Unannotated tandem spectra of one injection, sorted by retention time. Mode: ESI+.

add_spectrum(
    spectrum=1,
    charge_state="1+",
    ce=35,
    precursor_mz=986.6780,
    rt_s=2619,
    peakList=[(617.5352,100),(599.5571,37),(337.3911,12)]
)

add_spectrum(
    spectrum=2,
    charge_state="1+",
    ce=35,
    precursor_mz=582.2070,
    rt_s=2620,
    peakList=[(518.7957,11),(371.9628,9),(370.9785,100),(355.0468,10),(223.1148,5)]
)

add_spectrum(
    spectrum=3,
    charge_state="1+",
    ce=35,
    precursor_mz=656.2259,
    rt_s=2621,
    peakList=[(637.3649,7),(592.5750,20),(444.9258,43),(428.8699,7),(370.9575,100),(355.0311,59),(281.1352,6),(267.0657,13),(223.0356,23),(207.1064,11)]
)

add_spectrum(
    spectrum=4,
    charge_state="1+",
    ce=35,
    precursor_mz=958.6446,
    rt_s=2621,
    peakList=[(794.1523,4),(733.4285,5),(617.5232,17),(589.5748,54),(588.5252,49),(587.4480,100),(571.5126,12),(570.3902,15),(569.4486,29),(515.5068,4),(503.5710,5),(497.2291,9),(495.4434,4),(491.3732,4),(338.9443,8),(337.3558,11),(336.1431,5)]
)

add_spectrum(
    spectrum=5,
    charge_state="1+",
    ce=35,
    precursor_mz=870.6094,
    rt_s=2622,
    peakList=[(824.4620,4),(811.5238,5),(810.4149,7),(686.9434,5),(663.5619,100),(571.5234,4),(553.5800,5),(365.1908,4),(363.2719,7),(361.3849,87),(359.3295,83),(287.3479,17),(285.3249,10),(267.3020,17)]
)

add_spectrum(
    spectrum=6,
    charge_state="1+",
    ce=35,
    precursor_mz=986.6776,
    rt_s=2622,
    peakList=[(617.5496,100),(616.9130,5),(599.4148,35),(337.3511,14)]
)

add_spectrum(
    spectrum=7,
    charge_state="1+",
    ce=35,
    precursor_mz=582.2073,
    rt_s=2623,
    peakList=[(518.7578,11),(371.9486,9),(370.9903,100),(355.0237,12),(223.1839,4)]
)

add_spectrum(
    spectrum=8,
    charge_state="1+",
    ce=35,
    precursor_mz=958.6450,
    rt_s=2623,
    peakList=[(912.6821,5),(743.5075,5),(617.5512,41),(599.3754,11),(589.5772,77),(588.3939,56),(587.4493,100),(571.5588,24),(570.5243,19),(569.5587,32),(568.8546,4),(531.2354,5),(497.6964,5),(496.3824,9),(495.4185,19),(489.2516,6),(461.4163,5),(408.3904,9),(397.4496,5),(337.0138,5),(307.1823,4)]
)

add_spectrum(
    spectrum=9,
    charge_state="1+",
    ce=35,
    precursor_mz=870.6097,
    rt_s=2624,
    peakList=[(847.4578,5),(811.5276,12),(810.5204,14),(771.3083,7),(663.4392,85),(645.2759,14),(583.2938,5),(571.5125,9),(553.4853,11),(523.3047,8),(520.9620,8),(481.4886,6),(441.4658,5),(363.4156,7),(361.3120,90),(359.3731,100),(343.3238,6),(321.1802,5),(287.3560,18),(285.3262,27),(283.0919,6),(269.2134,25)]
)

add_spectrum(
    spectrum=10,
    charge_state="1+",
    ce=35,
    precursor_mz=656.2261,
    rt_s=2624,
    peakList=[(592.9248,11),(592.2076,7),(445.0778,40),(429.0775,6),(370.9814,100),(355.1644,47),(296.9305,8),(281.0709,5),(267.1543,9),(223.1171,19),(207.0594,12)]
)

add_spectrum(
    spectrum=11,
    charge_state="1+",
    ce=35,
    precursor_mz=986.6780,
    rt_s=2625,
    peakList=[(617.4940,100),(599.5775,40),(337.3769,13)]
)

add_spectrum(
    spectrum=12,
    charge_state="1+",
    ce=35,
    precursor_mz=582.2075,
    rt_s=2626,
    peakList=[(518.9079,12),(372.0332,11),(370.9789,100),(355.0762,11),(223.0081,5)]
)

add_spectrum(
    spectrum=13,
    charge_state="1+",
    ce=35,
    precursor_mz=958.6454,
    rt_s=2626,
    peakList=[(617.4158,38),(599.3861,19),(589.5778,54),(588.4707,70),(587.4913,100),(571.5933,23),(570.4578,25),(569.3054,29),(497.1972,9),(495.4855,13),(477.2963,6),(403.3142,5),(351.4075,4),(337.3941,15),(336.2416,4),(335.3691,5)]
)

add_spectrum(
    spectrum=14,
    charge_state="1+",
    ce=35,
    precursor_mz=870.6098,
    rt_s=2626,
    peakList=[(833.5516,4),(811.6705,5),(763.5417,4),(663.4489,94),(645.2226,23),(581.1762,5),(571.7609,8),(521.1840,5),(481.4102,6),(418.2871,4),(363.3527,9),(361.3655,100),(359.2752,74),(357.3985,10),(337.3998,6),(335.3264,5),(287.2691,9),(285.1262,18),(269.2113,12),(267.2190,13),(265.3200,4),(263.2644,8)]
)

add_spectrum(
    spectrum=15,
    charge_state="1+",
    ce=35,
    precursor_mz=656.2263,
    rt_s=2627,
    peakList=[(637.3731,7),(592.6829,15),(592.0764,8),(444.9468,45),(429.1088,8),(370.9278,100),(355.1807,55),(296.9143,4),(281.1591,7),(267.1095,13),(223.1394,26),(207.0500,15)]
)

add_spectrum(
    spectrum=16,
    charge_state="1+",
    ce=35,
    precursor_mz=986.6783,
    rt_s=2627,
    peakList=[(617.4688,100),(599.5351,38),(525.5359,4),(337.3936,16)]
)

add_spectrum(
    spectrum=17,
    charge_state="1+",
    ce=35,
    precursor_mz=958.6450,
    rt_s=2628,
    peakList=[(761.2936,6),(617.4352,100),(599.4311,23),(588.4807,15),(587.4485,43),(569.4396,10),(337.2834,11)]
)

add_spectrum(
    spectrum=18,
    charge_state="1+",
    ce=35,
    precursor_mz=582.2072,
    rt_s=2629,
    peakList=[(519.0697,7),(370.9805,100),(355.1115,14),(223.1331,4)]
)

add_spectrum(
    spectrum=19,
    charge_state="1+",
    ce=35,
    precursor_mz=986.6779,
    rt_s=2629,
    peakList=[(617.4910,100),(599.5701,35),(337.3712,14)]
)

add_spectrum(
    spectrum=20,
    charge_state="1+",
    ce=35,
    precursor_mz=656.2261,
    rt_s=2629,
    peakList=[(637.5003,5),(592.9074,13),(592.1170,7),(445.1437,27),(444.5064,10),(428.9291,11),(370.9232,100),(355.0598,62),(297.0132,6),(281.2059,7),(267.1122,8),(223.0301,20),(207.1205,12)]
)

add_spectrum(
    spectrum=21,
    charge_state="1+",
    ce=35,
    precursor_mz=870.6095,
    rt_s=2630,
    peakList=[(824.7264,5),(810.3289,9),(807.5579,4),(789.5566,5),(663.4615,100),(659.1878,5),(645.4861,21),(593.3118,5),(571.4747,12),(553.4706,9),(467.3922,5),(447.2993,4),(363.3401,6),(361.2583,99),(359.3038,97),(335.2958,5),(285.1476,17),(281.3337,6),(271.2856,7),(267.3369,27)]
)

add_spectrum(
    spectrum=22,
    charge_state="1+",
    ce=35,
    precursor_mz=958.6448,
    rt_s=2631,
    peakList=[(761.3595,7),(617.4646,100),(599.5715,26),(588.5248,13),(587.4774,37),(569.4333,10),(337.2461,8)]
)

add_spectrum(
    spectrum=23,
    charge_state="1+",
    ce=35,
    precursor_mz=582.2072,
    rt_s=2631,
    peakList=[(518.8422,12),(370.9783,100),(355.0568,16)]
)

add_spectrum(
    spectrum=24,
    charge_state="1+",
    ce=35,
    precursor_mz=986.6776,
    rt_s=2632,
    peakList=[(617.4689,100),(599.4784,39),(337.3584,14)]
)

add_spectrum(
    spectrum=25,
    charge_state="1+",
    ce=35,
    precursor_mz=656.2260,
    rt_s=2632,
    peakList=[(592.7361,16),(591.8435,7),(444.8724,43),(429.0017,6),(370.9311,100),(355.0978,56),(296.9299,6),(267.1144,12),(223.1676,20),(207.1184,13),(191.0935,4)]
)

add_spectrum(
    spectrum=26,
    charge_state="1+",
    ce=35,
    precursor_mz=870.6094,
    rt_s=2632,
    peakList=[(834.0866,6),(810.9526,11),(809.8995,10),(806.9894,6),(686.8550,5),(663.4079,95),(645.2498,12),(579.5988,4),(571.4164,6),(553.4921,8),(379.3960,6),(377.3169,11),(363.4411,6),(361.2902,88),(359.3408,100),(335.1184,4),(323.2903,4),(321.3507,4),(305.3159,5),(287.2571,17),(285.3440,12),(283.1521,9)]
)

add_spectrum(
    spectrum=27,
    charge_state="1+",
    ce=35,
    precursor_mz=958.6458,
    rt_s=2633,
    peakList=[(761.4700,6),(617.4514,100),(599.4608,25),(588.5187,11),(587.4151,41),(569.4165,10)]
)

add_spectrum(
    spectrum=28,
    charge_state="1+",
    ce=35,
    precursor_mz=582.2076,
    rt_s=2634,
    peakList=[(518.7362,12),(370.9321,100),(355.0366,17),(223.1717,4)]
)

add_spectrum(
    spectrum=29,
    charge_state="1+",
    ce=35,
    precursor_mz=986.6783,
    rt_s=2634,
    peakList=[(617.5865,100),(599.4919,44),(337.3572,16)]
)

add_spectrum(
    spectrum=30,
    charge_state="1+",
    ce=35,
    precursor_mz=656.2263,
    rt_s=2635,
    peakList=[(592.5996,15),(444.8560,47),(428.9887,7),(370.9446,100),(355.0460,54),(297.0124,6),(281.1003,6),(267.1140,8),(223.0915,26),(206.9996,17)]
)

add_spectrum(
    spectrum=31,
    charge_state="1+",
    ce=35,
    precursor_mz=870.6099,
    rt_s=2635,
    peakList=[(811.5898,5),(807.6808,6),(789.3105,5),(783.6764,5),(663.4382,70),(645.9845,8),(645.3114,14),(571.4302,17),(553.6246,9),(451.2793,6),(379.3529,7),(377.3058,6),(363.3658,7),(361.2946,77),(359.2889,100),(317.3015,5),(287.2705,11),(285.2708,19),(283.2778,7),(271.3344,6),(269.2669,14),(267.3163,15)]
)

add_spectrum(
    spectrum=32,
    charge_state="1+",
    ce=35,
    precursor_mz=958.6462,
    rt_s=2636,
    peakList=[(761.4379,7),(617.4354,100),(599.4606,23),(588.5469,10),(587.4791,32),(569.4277,9),(337.3464,9)]
)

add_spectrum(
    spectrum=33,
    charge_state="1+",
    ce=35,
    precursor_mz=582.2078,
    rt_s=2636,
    peakList=[(518.8881,10),(370.8966,100),(355.1122,15),(223.1158,4)]
)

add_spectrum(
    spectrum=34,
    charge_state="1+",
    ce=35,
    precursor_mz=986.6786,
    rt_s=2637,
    peakList=[(617.5610,100),(599.4688,39),(337.3256,13)]
)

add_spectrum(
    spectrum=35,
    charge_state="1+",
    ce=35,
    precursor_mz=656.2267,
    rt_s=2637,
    peakList=[(592.4875,19),(445.0233,38),(444.4151,9),(371.0319,100),(355.1424,53),(296.8566,5),(281.0574,6),(267.0989,12),(223.0490,21),(207.1823,12)]
)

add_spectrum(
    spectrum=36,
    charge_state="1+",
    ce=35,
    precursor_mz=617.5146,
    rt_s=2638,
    peakList=[(599.4184,100),(581.4390,4),(561.4464,5),(543.5300,18),(533.3945,9),(525.5469,22),(519.4031,9),(507.6087,4),(505.4472,6),(491.4692,5),(337.3575,7),(335.3763,5)]
)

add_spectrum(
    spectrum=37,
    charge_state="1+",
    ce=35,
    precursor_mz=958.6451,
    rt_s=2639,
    peakList=[(761.3704,7),(617.4047,100),(599.4584,25),(588.4976,10),(587.4875,30),(569.4750,8),(337.3385,10)]
)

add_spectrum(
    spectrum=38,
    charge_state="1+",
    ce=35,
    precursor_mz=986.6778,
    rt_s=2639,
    peakList=[(617.5522,100),(599.5000,41),(337.2574,16)]
)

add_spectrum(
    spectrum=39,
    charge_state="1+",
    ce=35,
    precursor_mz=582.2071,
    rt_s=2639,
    peakList=[(518.7797,11),(370.9878,100),(355.1416,17),(223.1689,5)]
)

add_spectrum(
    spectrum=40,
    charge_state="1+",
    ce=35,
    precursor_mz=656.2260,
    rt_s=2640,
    peakList=[(637.3018,8),(592.5237,23),(445.0026,33),(428.9585,8),(370.9598,100),(355.0667,57),(297.0511,4),(281.1153,6),(267.0778,13),(223.1508,22),(207.0421,13)]
)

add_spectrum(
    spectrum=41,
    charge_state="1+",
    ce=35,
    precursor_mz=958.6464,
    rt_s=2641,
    peakList=[(761.3373,6),(617.4969,100),(599.5222,23),(588.4901,8),(587.4617,24),(569.4942,6),(337.2540,9)]
)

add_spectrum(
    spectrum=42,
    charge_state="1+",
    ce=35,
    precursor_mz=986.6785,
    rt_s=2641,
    peakList=[(617.4390,100),(599.3769,37),(337.2477,14)]
)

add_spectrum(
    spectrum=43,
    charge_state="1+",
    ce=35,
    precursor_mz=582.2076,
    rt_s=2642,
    peakList=[(519.0240,8),(370.9809,100),(355.0862,13),(223.0515,5)]
)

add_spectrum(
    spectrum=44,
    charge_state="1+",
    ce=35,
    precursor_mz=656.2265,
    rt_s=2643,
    peakList=[(637.4087,7),(592.6474,16),(591.8835,5),(444.9225,54),(429.0713,8),(371.0954,100),(370.4031,13),(355.1163,59),(267.0796,11),(223.0547,25),(207.1470,12)]
)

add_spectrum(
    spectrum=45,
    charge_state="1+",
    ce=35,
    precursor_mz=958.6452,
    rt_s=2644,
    peakList=[(761.3823,6),(617.4324,100),(599.5635,23),(588.4628,8),(587.4359,21),(569.4467,6),(337.3459,9)]
)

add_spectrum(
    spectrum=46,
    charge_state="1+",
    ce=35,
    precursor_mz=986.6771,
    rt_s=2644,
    peakList=[(617.4719,100),(599.4825,37),(337.2888,13)]
)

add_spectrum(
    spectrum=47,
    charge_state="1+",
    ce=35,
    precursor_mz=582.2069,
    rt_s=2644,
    peakList=[(518.9756,10),(370.9534,100),(355.0788,15)]
)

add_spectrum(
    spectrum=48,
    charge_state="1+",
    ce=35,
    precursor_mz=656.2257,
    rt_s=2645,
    peakList=[(637.3809,8),(592.5481,18),(444.9846,44),(429.0814,8),(370.9995,100),(355.1486,60),(297.0241,8),(281.0909,4),(267.0640,14),(223.1259,21),(207.0147,12)]
)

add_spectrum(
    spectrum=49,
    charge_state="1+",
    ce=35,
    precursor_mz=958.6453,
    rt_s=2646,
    peakList=[(761.1971,7),(617.4250,100),(599.5109,24),(588.4702,7),(587.4675,19),(569.4527,5),(337.3132,7)]
)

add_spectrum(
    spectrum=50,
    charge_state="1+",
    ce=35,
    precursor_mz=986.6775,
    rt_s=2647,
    peakList=[(617.4428,100),(599.4496,36),(337.3793,15)]
)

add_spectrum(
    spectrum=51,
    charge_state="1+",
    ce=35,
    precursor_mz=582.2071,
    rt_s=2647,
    peakList=[(518.9487,12),(371.0461,100),(355.0505,14),(223.0394,4)]
)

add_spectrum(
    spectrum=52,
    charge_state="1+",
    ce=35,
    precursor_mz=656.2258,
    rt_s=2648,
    peakList=[(637.5267,5),(592.6373,16),(444.9200,47),(428.8884,8),(370.9739,100),(355.1722,57),(297.0298,4),(281.1156,5),(267.0272,11),(223.0606,23),(207.0367,12)]
)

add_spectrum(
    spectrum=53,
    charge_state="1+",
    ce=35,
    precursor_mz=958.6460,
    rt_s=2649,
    peakList=[(761.4276,6),(617.4532,100),(599.4739,24),(588.4871,5),(587.4908,16),(569.4246,4),(337.3059,7)]
)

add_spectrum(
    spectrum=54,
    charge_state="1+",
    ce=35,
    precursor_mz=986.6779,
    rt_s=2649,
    peakList=[(617.5096,100),(599.4768,38),(337.3218,14)]
)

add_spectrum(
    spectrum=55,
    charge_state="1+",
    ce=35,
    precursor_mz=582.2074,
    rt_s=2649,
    peakList=[(518.8198,11),(371.0066,100),(355.1246,16)]
)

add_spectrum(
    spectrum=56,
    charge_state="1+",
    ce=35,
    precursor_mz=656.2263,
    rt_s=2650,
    peakList=[(637.4837,6),(592.6902,15),(592.0549,11),(496.3698,5),(444.8900,48),(429.0406,8),(370.9506,100),(355.0098,55),(296.9538,8),(281.1555,4),(267.1259,14),(223.2197,23),(207.0490,12)]
)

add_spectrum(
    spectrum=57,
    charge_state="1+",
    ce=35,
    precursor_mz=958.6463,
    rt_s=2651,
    peakList=[(761.2923,7),(617.4961,100),(599.6015,21),(588.5284,6),(587.4708,16),(337.3143,8)]
)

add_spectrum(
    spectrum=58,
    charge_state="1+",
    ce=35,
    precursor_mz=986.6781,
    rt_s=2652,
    peakList=[(617.4391,100),(599.4385,35),(337.3493,12)]
)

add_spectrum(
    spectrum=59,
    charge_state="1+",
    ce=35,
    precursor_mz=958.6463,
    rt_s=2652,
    peakList=[(941.3610,13),(877.9565,11),(847.5672,9),(733.1475,11),(708.7773,15),(618.0302,100),(600.2634,41),(599.3227,23),(589.4692,39),(588.5494,91),(587.5104,61),(570.4467,26),(569.5314,13),(525.4045,9),(496.3647,11),(490.4456,11),(488.4843,11),(451.5287,18),(376.9538,9),(337.3465,19),(336.3753,8),(307.3156,24)]
)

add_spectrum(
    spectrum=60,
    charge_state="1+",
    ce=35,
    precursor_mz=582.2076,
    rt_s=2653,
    peakList=[(518.9779,10),(370.9532,100),(355.1021,16),(223.1036,4)]
)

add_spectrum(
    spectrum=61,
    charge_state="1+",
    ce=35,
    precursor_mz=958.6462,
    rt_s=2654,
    peakList=[(761.3622,8),(617.4919,100),(599.5964,25),(588.5045,5),(587.4462,13),(337.3057,7)]
)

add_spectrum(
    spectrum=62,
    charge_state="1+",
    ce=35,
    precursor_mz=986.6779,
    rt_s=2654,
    peakList=[(617.4514,100),(599.4008,33),(337.2834,14)]
)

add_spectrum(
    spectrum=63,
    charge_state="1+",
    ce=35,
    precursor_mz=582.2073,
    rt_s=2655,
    peakList=[(518.7540,12),(370.9564,100),(355.1285,14)]
)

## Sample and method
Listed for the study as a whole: Physcomitrium patens, blank sample
Instrument: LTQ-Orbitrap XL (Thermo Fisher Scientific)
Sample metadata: strain: Gransden; tissue: gametophore; treatment: 34S treatment; organism: Physcomitrium patens
Data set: Physcomitrella patens metabolite analysis using stable isotopes
Repository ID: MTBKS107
